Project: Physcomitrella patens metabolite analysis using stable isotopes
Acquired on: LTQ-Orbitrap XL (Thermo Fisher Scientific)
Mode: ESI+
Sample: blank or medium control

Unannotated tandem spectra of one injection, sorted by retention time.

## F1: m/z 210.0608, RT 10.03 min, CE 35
**top, >50%** 192.967
**high, 20-50%** 192.145
**mid, 5-20%** 175.005	194.118

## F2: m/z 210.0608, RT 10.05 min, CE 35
**top, >50%** 193.040
**mid, 5-20%** 175.086	194.069

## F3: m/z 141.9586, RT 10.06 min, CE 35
**top, >50%** 98.002
**mid, 5-20%** 114.028

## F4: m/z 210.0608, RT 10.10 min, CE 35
**top, >50%** 192.945
**high, 20-50%** 192.157
**mid, 5-20%** 175.039	194.122

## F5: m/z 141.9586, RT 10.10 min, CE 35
**top, >50%** 98.070
**mid, 5-20%** 114.019

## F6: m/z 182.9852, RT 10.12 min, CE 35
**top, >50%** 141.972
**mid, 5-20%** 139.098

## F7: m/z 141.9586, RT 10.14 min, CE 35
**top, >50%** 98.012
**mid, 5-20%** 113.996

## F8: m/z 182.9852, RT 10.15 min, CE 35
**top, >50%** 141.992
**low, <5%** 139.008

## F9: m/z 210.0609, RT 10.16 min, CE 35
**top, >50%** 192.981
**high, 20-50%** 192.078
**mid, 5-20%** 175.024	194.037

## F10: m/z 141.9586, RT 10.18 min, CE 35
**top, >50%** 98.044
**mid, 5-20%** 114.025

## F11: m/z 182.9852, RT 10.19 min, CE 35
**top, >50%** 141.982
**low, <5%** 139.106

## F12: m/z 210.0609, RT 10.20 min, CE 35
**top, >50%** 192.969
**high, 20-50%** 192.052
**mid, 5-20%** 175.069	194.152
